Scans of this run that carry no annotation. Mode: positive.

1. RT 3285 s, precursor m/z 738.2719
mz = 199.1914,221.2580,265.2621,273.8414,295.8252,317.7603,326.3581,333.4030,339.2781,353.1494,376.8015,377.9290,383.2134,397.3895,398.7604,414.5065,421.0637,450.0161,494.1623,559.2641,564.2804,594.7747,604.9306,613.1037,638.7795,647.3332,650.0734,663.7724,671.8452,684.9131,694.2637,695.4030,707.6426,716.1505,723.4951,724.3282
Intensity = 11,19,15,14,8,9,7,10,21,17,21,7,13,4,8,8,11,6,10,4,4,8,5,100,6,6,6,4,5,14,19,4,7,15,7,7

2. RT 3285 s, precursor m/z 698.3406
mz = 177.1359,207.9248,221.2601,265.1583,283.7235,285.2724,306.0750,309.2148,317.7100,327.8935,329.2305,349.7715,368.4415,371.9355,393.7470,406.0763,415.9117,441.2983,540.6246,547.7307,590.9807,591.7570,635.8217,645.2542,646.4260,652.5776,666.8906,667.7216,678.8362,679.5469,680.6582,681.6093,687.5930,688.5743,689.1899,690.2103
Intensity = 5,2,6,4,3,6,2,3,3,10,6,6,5,8,4,3,3,2,2,2,16,20,3,7,2,2,4,5,3,13,11,7,4,4,100,7

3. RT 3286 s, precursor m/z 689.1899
mz = 177.1773,199.2438,221.2111,229.7682,250.8206,251.8262,265.1281,272.7848,273.7741,282.3341,295.7925,305.7163,309.2757,317.7052,327.7987,329.2505,338.6654,349.8312,353.1802,370.2639,372.1610,393.8815,413.9528,445.9013,452.5531,506.0574,540.5607,565.7735,569.0423,590.8207,591.7008,601.2780,645.2824,667.0317,668.0758,687.1673
Intensity = 41,13,46,45,12,45,75,16,19,36,47,25,22,16,99,30,13,58,23,13,32,24,12,14,22,18,15,15,16,93,100,26,73,31,18,18

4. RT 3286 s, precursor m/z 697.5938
mz = 177.1449,207.8723,221.2739,229.8529,251.8921,265.1974,295.8574,305.7469,309.2739,326.3723,327.6601,328.3234,329.3904,349.9821,360.4134,368.4240,371.8314,393.7844,397.4523,415.7904,496.5203,547.1321,548.2360,591.1853,592.1237,635.9501,645.0032,645.7402,667.2510,678.6812,679.5137,680.4415,681.4333,688.3187,689.0172,689.7440
Intensity = 17,10,22,16,20,16,16,13,9,8,20,16,18,22,16,10,23,9,9,10,9,8,10,73,19,10,18,19,30,11,24,19,19,10,100,41

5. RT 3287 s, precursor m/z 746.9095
mz = 177.2227,221.1747,251.9602,265.1678,273.7872,282.1999,309.2816,353.2409,354.6673,376.9828,377.8719,397.3257,427.9557,442.8736,471.7988,473.1666,516.1910,550.4969,553.6965,559.9530,603.5955,604.6580,605.9733,613.1592,614.1551,619.1235,662.9451,694.3174,695.2713,696.5270,715.9484,716.9426,723.6805,729.6506,738.2242,739.1255
Intensity = 14,25,15,18,18,16,11,13,9,13,11,10,8,12,8,11,9,8,9,7,8,9,9,88,16,8,11,21,17,8,11,16,10,16,100,9

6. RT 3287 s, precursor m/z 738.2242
mz = 238.0642,251.8479,265.2737,317.7723,333.7205,344.1933,354.8721,365.3965,376.9894,421.0870,427.3198,472.0104,478.9763,506.5745,515.1873,546.8620,550.4704,579.4240,582.4134,606.4415,608.5952,609.9062,613.0298,638.3754,641.4039,647.5375,649.7527,659.4906,662.3658,663.3969,671.8306,691.1168,694.3482,695.0564,716.0677,729.9016
Intensity = 11,9,24,20,10,9,13,13,31,13,8,14,11,9,7,18,9,13,10,10,11,23,100,20,18,12,14,12,11,11,13,10,23,11,14,17

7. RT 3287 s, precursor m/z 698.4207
mz = 177.1356,221.1437,221.9546,229.8551,265.1771,273.9665,285.2048,305.9145,309.2805,327.9209,329.1782,350.0078,353.2244,360.2995,372.0124,393.9503,397.3607,481.8422,516.0746,540.5496,547.6413,581.9957,582.6409,591.1875,592.1323,635.7204,645.0302,645.8155,667.0108,667.8558,679.3299,680.3585,681.4622,687.6164,689.0198,689.8272
Intensity = 7,6,3,4,5,8,5,4,5,12,8,9,4,8,9,6,3,3,3,3,4,3,3,29,7,3,7,8,6,9,15,10,15,5,100,40

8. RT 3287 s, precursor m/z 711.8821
mz = 177.1995,221.1900,251.8131,265.2203,273.7905,282.3133,295.7209,309.1905,326.3767,339.9384,341.9864,353.2896,357.2477,361.8134,363.7973,383.9520,385.7587,397.2907,537.9535,569.2581,591.0916,592.0825,659.3275,679.9251,681.3413,692.0301,692.8535,694.1479,695.1468,696.3997,697.4785,700.4514,701.2488,702.2841,703.2952,704.3370
Intensity = 7,12,13,13,11,4,5,7,4,8,8,6,7,4,8,5,5,4,4,11,29,5,9,4,7,8,23,40,10,5,4,6,100,26,73,4

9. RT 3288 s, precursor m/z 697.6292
mz = 177.1210,221.2346,229.8805,251.7317,265.2569,273.8354,285.3317,295.7076,305.9454,309.2331,327.7944,329.2593,350.0080,353.3301,371.7258,393.8971,416.4276,537.8693,546.8358,547.6639,569.7369,582.2808,590.9828,591.6378,592.7778,635.6014,645.2477,667.3211,678.6635,679.4121,680.5089,681.5077,686.3293,687.4385,688.9691,689.6868
Intensity = 12,23,15,14,12,18,12,10,11,11,28,18,20,7,20,9,7,6,6,9,9,7,41,48,7,8,27,19,12,21,22,13,10,18,100,50

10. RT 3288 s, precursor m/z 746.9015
mz = 177.1312,207.7952,221.1775,251.7902,265.2346,282.2682,283.2659,295.8585,309.3066,326.2965,339.4199,353.2878,376.9806,378.1089,385.3738,397.2283,399.1603,405.7442,420.9171,471.8636,473.1545,550.5040,559.7899,603.7025,604.7010,613.1535,614.0997,640.7820,694.2055,695.3647,696.4334,716.3178,723.5094,730.4026,738.0208,738.7603
Intensity = 28,14,36,25,18,16,9,21,20,11,23,17,18,12,11,11,19,10,13,13,12,9,15,15,12,100,18,10,38,17,15,19,12,12,88,51

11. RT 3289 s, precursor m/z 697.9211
mz = 177.1463,251.7818,265.1915,285.3097,295.6914,309.1577,326.2581,327.8373,329.2310,349.8584,353.3291,360.3974,371.7675,393.9247,397.4182,493.8555,496.5949,540.6152,547.6180,559.9866,582.3643,591.1942,592.1199,622.9039,635.7275,645.2676,667.1385,668.0529,678.7892,679.7163,680.6474,681.5015,687.2847,688.4893,689.1202,689.7244
Intensity = 11,11,9,9,12,8,5,20,15,16,10,8,12,12,5,5,7,6,5,6,10,69,10,6,6,14,13,13,11,22,18,10,6,14,100,41

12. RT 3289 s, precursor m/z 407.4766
mz = 360.3880,361.3691,362.3354,391.4105
Intensity = 100,24,3,1

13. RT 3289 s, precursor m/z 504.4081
mz = 207.8246,221.2127,229.7604,249.1697,273.8242,277.0309,291.3125,295.6948,300.2054,306.0231,315.1019,320.8118,335.2456,349.9434,356.0362,379.3179,384.2848,385.2726,403.2064,403.8882,409.1292,410.1013,414.8594,420.7176,433.4593,476.2373,485.4059,486.5556,487.4754,492.4011,493.1532,494.1008,496.1562,497.0904,498.0744,498.6802
Intensity = 6,9,9,12,10,37,22,7,6,11,5,35,11,13,8,8,35,12,7,5,78,10,100,6,6,6,8,10,6,42,78,12,6,6,18,9

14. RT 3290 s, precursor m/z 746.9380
mz = 177.1737,199.2177,207.7847,221.2439,251.0788,251.8860,265.2527,273.7064,282.2048,295.1058,295.9544,309.2902,326.2288,353.3224,354.7306,355.6559,377.0460,383.2795,397.2892,515.6207,537.8727,559.6559,594.6098,613.1804,663.4894,684.8212,685.6586,694.1990,695.3875,696.4429,715.9677,716.8833,729.2870,729.9046,738.2787,739.1755
Intensity = 15,7,8,28,6,10,14,20,6,7,11,14,8,7,10,11,13,17,6,8,6,8,7,83,7,8,6,16,10,7,8,13,7,7,100,14

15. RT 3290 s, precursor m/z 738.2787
mz = 177.2182,221.1695,229.7542,265.8173,283.3242,294.7035,295.7208,327.1954,339.0542,339.8763,353.1072,382.8083,399.0213,480.9484,503.1359,507.9410,514.8395,515.8307,546.3004,553.2031,581.9642,596.8425,603.9394,605.5542,608.5905,613.2169,638.7247,641.4576,647.2029,650.2275,674.3327,693.9776,709.1592,716.0536,717.2199,730.7983
Intensity = 21,21,78,13,28,10,31,25,17,22,19,12,26,23,13,13,12,22,11,18,19,23,12,15,14,100,21,17,11,26,10,18,24,68,12,29

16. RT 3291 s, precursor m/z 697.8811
mz = 177.1730,221.1927,229.8121,251.7365,265.1852,282.2853,285.3368,295.8585,305.7213,306.3549,309.1953,326.3354,327.8201,329.1570,349.7687,353.1582,360.3747,371.8329,372.8084,393.7270,415.7857,538.1915,590.9466,591.6746,635.7598,645.1810,646.1747,667.3029,678.1210,679.5911,680.6956,681.5894,686.9356,688.1785,689.2211,690.1309
Intensity = 10,11,8,11,8,5,7,7,6,4,5,5,20,12,9,4,6,12,6,6,4,4,31,25,4,15,4,19,6,16,15,12,5,4,100,9

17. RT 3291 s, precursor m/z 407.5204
mz = 360.3461,361.3771,362.4004,391.4380
Intensity = 100,21,3,2

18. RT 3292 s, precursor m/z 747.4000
mz = 177.2005,207.8837,221.2092,251.8793,265.1692,273.7002,295.7668,309.2740,326.2948,327.2322,339.3810,353.2395,354.8594,355.8714,376.9142,378.0059,397.1977,493.9150,508.5648,550.3987,559.6258,581.9135,596.6805,613.1577,614.0126,684.9205,693.9798,694.6020,695.3356,716.3061,717.2720,729.4207,730.0674,730.7789,738.0005,738.7867
Intensity = 17,10,24,17,13,14,19,13,7,7,16,14,9,7,12,7,7,6,7,7,7,8,7,70,15,8,7,8,9,23,7,12,6,8,100,82

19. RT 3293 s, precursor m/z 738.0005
mz = 200.0136,221.2032,251.7462,265.2852,273.7171,294.8107,309.1653,326.3917,332.6603,354.9999,361.7044,376.8967,383.3409,398.7387,459.3044,463.2529,487.4811,520.4489,550.5465,559.8185,564.6277,569.0720,594.6497,613.1603,614.0950,617.5781,638.5823,641.0842,647.4153,672.0928,684.8383,694.1749,696.4164,716.4337,717.1019,722.5130
Intensity = 23,40,17,16,27,27,15,27,19,35,26,16,22,50,21,17,14,17,25,16,19,37,29,100,13,17,13,13,39,16,16,52,13,20,20,18

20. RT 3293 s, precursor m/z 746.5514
mz = 177.1818,221.1660,251.8635,265.3216,282.3472,295.7828,309.2070,326.3998,339.2623,353.3346,354.7214,377.0146,383.3040,398.6704,421.0450,427.9762,471.8912,537.9305,550.5818,560.1171,594.6833,604.4014,613.2055,614.1392,672.4918,685.2205,693.9318,694.8226,696.5627,716.3586,717.3438,723.4269,728.7397,729.8187,730.7694,738.1976
Intensity = 22,32,24,16,10,24,15,12,18,13,13,28,16,12,8,9,13,9,8,11,11,18,100,13,10,11,16,16,8,25,10,11,9,14,8,79

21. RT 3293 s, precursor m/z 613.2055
mz = 124.0441,133.1241,177.1032,179.1299,221.1582,221.8011,230.1474,251.9815,265.1596,274.3021,282.3186,283.1476,295.8596,309.0911,310.1821,317.7683,326.1239,339.7085,344.3054,353.2741,371.3467,383.8044,397.2101,450.3994,538.0644,547.0775,560.4024,568.9250,575.3741,582.6162,590.9330,591.5450,595.6100,604.6309,605.4545,606.4503
Intensity = 11,46,28,10,84,17,65,22,49,33,19,27,12,61,12,27,17,17,23,41,16,33,44,16,29,15,32,26,10,15,100,63,47,17,43,11

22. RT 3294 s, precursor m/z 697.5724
mz = 177.2013,221.1675,265.0976,285.3423,295.8339,305.9195,309.2469,317.6609,326.3332,327.9254,329.2867,330.3564,339.9618,349.7295,353.2852,360.3704,371.8187,393.7505,397.1809,416.1040,582.6013,590.9485,591.6245,592.7534,614.0460,635.8039,645.2048,666.9507,667.8314,678.5146,679.6507,680.6630,681.5800,686.6821,689.2012,690.3365
Intensity = 10,14,9,10,7,9,12,10,5,20,14,6,7,13,7,10,15,7,6,7,5,40,29,9,6,8,21,12,11,14,23,24,7,7,100,8

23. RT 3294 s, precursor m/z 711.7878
mz = 177.1388,221.2549,251.8836,265.2162,273.7134,295.8352,309.2578,317.9058,319.8688,339.8956,342.0976,353.2819,357.2490,361.7520,363.7446,386.0887,397.2584,406.1741,449.8296,569.0119,569.7062,582.1760,591.1002,591.7728,659.2700,681.2855,691.7493,692.8549,693.5036,694.2487,695.3416,701.2239,702.3004,703.0883,703.7320,709.5487
Intensity = 6,11,11,10,10,11,7,9,5,8,10,6,8,5,7,9,7,6,5,14,6,5,22,20,10,8,7,33,14,37,13,100,32,41,22,5

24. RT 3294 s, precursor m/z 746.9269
mz = 199.2305,207.7717,221.2709,229.8077,243.1425,265.2413,282.2758,309.3558,317.8055,339.3032,353.4059,354.8906,361.9057,376.8759,383.3456,397.3631,398.7552,442.8272,473.2889,515.5677,537.9645,550.6104,582.0026,604.5816,612.9990,613.6665,685.2142,694.3267,695.0024,696.6948,716.2307,717.1667,729.8359,730.5229,737.0759,738.3511
Intensity = 7,8,23,20,6,14,7,8,7,17,8,16,8,10,12,6,16,10,6,6,6,8,6,8,47,42,6,15,7,7,23,9,14,6,6,100

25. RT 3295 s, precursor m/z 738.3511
mz = 221.2321,243.1300,251.7168,265.2637,272.7451,326.3887,327.3499,333.0339,353.4018,360.6918,376.8831,383.4393,398.9141,427.2836,441.5160,463.4893,485.5135,493.0384,493.9888,506.6834,509.0807,515.9918,550.4697,559.7416,568.8034,591.6050,596.9639,612.8633,613.5775,614.2416,647.4838,649.3905,684.8034,694.1467,716.0953,723.5295
Intensity = 19,6,20,16,7,6,12,9,14,9,15,7,12,10,9,7,8,13,11,11,17,12,11,6,9,10,25,100,33,10,14,9,8,69,11,8

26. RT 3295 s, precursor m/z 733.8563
mz = 221.2015,249.1851,251.8651,265.2145,273.9396,282.2881,295.7140,309.2254,313.3099,319.8729,326.2721,342.0804,353.2502,357.2811,363.8525,385.6992,386.3207,405.7673,406.4160,407.7625,471.6969,524.4567,568.3458,591.1851,613.1691,614.1221,621.5425,622.5477,681.3906,703.3162,704.4542,715.3856,716.7658,722.8751,724.9520,725.6993
Intensity = 24,9,25,13,18,10,11,17,22,15,13,38,10,20,21,18,9,8,9,12,9,9,12,13,99,21,12,8,32,31,13,33,40,12,100,35

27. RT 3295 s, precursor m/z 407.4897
mz = 360.3744,361.3917,362.4254,405.3038
Intensity = 100,26,4,1

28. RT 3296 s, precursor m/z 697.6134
mz = 177.1450,221.1516,251.7734,265.2064,273.8304,295.6997,305.9406,309.1987,317.7467,326.4071,329.1454,349.9915,353.4147,360.3079,368.3353,371.8781,393.9524,415.8367,494.0373,570.2266,590.9531,591.6639,622.9785,636.2365,645.0285,645.8230,667.1609,667.8793,678.5876,679.5809,680.5966,681.5766,686.9426,687.9338,689.1886,690.2276
Intensity = 18,21,14,8,14,10,11,7,7,5,16,20,5,13,9,25,16,6,6,5,37,41,7,6,17,11,19,6,16,29,19,11,8,6,100,10

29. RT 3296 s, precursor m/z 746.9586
mz = 177.2252,221.2041,251.8195,265.1782,282.3539,309.2386,317.7116,326.3510,327.3063,339.2852,340.3245,353.2655,354.8269,383.3945,398.7717,420.7979,427.1271,427.9669,432.4617,442.8820,559.5491,582.1664,596.7635,613.1890,614.1365,619.1280,694.2953,695.3552,715.9991,716.7620,728.9532,729.7593,730.7100,738.0274,738.6874,739.4662
Intensity = 18,22,20,17,12,18,8,12,8,19,7,11,9,21,14,9,7,7,7,7,9,7,7,93,12,7,24,9,24,20,11,15,7,100,28,7

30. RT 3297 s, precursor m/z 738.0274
mz = 177.1167,221.7803,243.8922,251.8077,273.6937,309.2684,317.8348,332.8204,344.0597,354.8792,359.3099,398.7136,420.9783,440.1091,449.7480,481.5240,515.4962,537.5562,550.5330,552.7871,564.2974,571.2574,590.9490,592.8278,596.8643,603.9786,604.5943,612.9953,614.1152,650.5752,652.5845,672.0086,694.2072,716.0942,729.2453,730.0327
Intensity = 14,6,7,11,22,7,12,5,5,6,4,14,12,6,7,5,5,8,11,6,9,11,4,4,18,10,11,100,6,6,6,15,16,5,6,8

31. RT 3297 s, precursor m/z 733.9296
mz = 221.2549,251.8824,265.2975,282.3011,295.8389,309.2065,313.2446,319.8181,326.3304,341.8944,353.2736,357.3011,363.9839,384.0511,385.9792,407.7302,524.5353,537.7786,562.1135,604.5590,605.8958,613.1912,614.2422,621.4660,650.2300,671.8458,672.6249,681.2935,703.2535,714.8581,715.7613,716.7191,717.7831,724.5288,725.1513,725.7899
Intensity = 26,18,18,9,22,18,26,13,12,28,10,31,36,9,25,13,9,11,10,11,9,86,18,17,11,11,9,32,14,17,34,20,11,17,100,54

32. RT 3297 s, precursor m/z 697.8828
mz = 177.1122,221.1516,265.2439,282.1958,285.2991,295.9353,305.9024,309.3220,327.8691,329.3451,349.7066,353.2931,360.3802,371.7770,393.6974,394.3951,415.7581,503.9041,569.1786,570.2282,590.9525,591.7991,592.6085,635.8222,636.7635,645.2394,667.0131,667.7465,678.6891,679.5893,680.6106,681.4981,686.8152,688.0622,689.1678,690.1547
Intensity = 8,10,7,4,7,8,4,8,14,11,12,4,8,14,6,5,4,4,4,3,29,17,4,5,4,12,7,8,9,18,14,9,3,9,100,12

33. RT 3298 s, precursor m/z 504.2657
mz = 199.1975,243.2666,249.2210,251.9008,273.9019,277.0979,285.7853,291.2693,295.8214,300.3159,305.9216,314.9251,317.8741,320.6792,329.6909,335.3589,344.2286,349.9509,384.3335,385.4031,409.1693,410.0075,414.7840,415.4398,424.3451,442.6628,468.9786,485.3366,486.6584,487.4842,490.6671,491.9835,492.8544,495.8680,497.2415,498.2489
Intensity = 7,4,7,6,9,18,6,20,6,5,9,10,5,26,4,7,6,13,21,8,59,11,76,11,5,5,6,6,4,6,8,5,100,6,8,20

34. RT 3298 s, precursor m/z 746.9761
mz = 177.0617,199.2145,221.2478,229.9221,265.1499,273.8539,309.1454,317.9768,326.3888,353.3633,354.7045,376.8052,377.6866,383.3918,398.9711,420.6604,471.3618,515.7877,538.0803,559.4401,582.2258,603.4224,604.4924,613.2316,614.1530,647.3699,672.2626,694.2582,696.1259,716.3325,717.3232,728.9142,729.5179,730.1998,738.0439,738.7442
Intensity = 15,7,25,16,15,28,7,7,11,9,11,14,14,13,18,11,9,8,7,6,11,7,11,81,14,7,7,21,6,27,10,6,9,15,100,41

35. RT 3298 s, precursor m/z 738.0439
mz = 177.2184,221.2392,221.8514,229.9730,265.1653,294.1479,295.8473,309.3126,326.3631,333.2829,339.3903,354.9427,360.9415,383.0022,398.7001,406.0015,442.7001,471.8711,496.7405,550.6214,562.1323,595.1923,609.6532,613.0977,619.0805,623.8539,638.6753,639.9605,647.4792,650.1304,661.6779,672.0757,693.9957,716.3184,716.9744,722.5502
Intensity = 46,30,19,13,18,16,27,33,15,15,23,27,14,13,21,13,15,16,12,11,15,14,11,100,16,12,18,13,17,20,12,13,14,27,15,12

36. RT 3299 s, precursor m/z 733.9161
mz = 177.0848,207.7582,221.1750,265.1713,273.8238,282.2821,295.8124,309.2853,313.3223,319.9046,326.3759,342.0115,353.3655,357.3113,358.4233,363.9063,385.7871,397.2425,407.9141,480.7050,515.8372,568.5642,604.7209,605.6720,613.1659,614.2401,621.3857,627.9766,659.3471,681.3160,703.2520,715.4323,716.5110,723.1804,724.9871,725.6365
Intensity = 24,12,26,17,21,11,14,15,16,12,8,29,14,25,8,36,17,8,13,9,10,14,11,10,96,18,15,8,10,28,41,22,20,15,100,43

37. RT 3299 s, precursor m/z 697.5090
mz = 177.1572,221.2109,229.8164,251.7593,265.1994,273.6965,285.1971,305.8106,309.3239,317.7728,327.9081,329.2727,349.9235,353.2483,368.4535,371.6994,372.4608,393.7142,397.2935,538.1353,547.3106,570.1153,582.1777,591.1840,592.0613,645.1088,667.1336,677.6354,678.4647,679.4462,680.6942,681.6407,686.7123,687.9233,689.1312,690.2126
Intensity = 12,10,13,16,9,12,12,6,9,9,24,14,18,7,9,13,7,6,7,6,7,7,7,56,8,18,19,9,9,25,28,9,11,6,100,6

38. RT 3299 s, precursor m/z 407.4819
mz = 360.3747,361.3780,391.3774
Intensity = 100,23,1

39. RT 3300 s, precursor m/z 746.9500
mz = 177.1756,199.2570,221.1867,229.7444,251.7702,265.2047,273.9575,282.2790,295.7405,309.2272,317.7657,326.2363,339.3356,353.1853,355.1917,376.8586,383.3156,398.7659,421.4205,494.1105,516.0143,550.5892,559.7100,604.3093,613.2099,614.2224,672.1229,685.0005,694.2575,716.3599,717.2228,723.4937,729.5695,730.6108,738.0989,738.7596
Intensity = 23,9,29,19,29,11,26,13,29,15,15,11,18,12,26,16,17,12,14,10,12,9,11,15,82,14,9,14,22,18,15,11,26,9,100,48

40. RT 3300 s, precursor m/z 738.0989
mz = 177.2195,221.2718,222.2792,265.0448,273.6996,294.7906,295.7466,309.2986,326.1552,327.3243,355.1346,370.3495,376.9285,396.9568,399.1923,427.3687,432.4698,459.2741,465.5696,531.1114,533.7538,562.5693,569.0592,573.7751,575.0601,582.1230,584.1877,594.7802,602.4379,604.7019,613.1204,693.9694,717.4470,723.5507,726.9565,729.7318
Intensity = 26,93,27,50,22,42,21,53,38,26,38,23,22,23,59,62,22,22,34,20,21,21,22,25,22,19,40,41,24,76,100,37,23,40,20,20

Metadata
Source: Halococcoides cellulosivorans
MS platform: LTQ XL
Setting: hypersaline lake isolate
Material: archaeal biomass lipid extract
Dataset: Lipidome of archaea From Hypersaline Lakes2
Tags: amylolytic natronoarchaea, sulfur-respiring haloarchaea, hypersaline lakes, lipids, archaea
Repository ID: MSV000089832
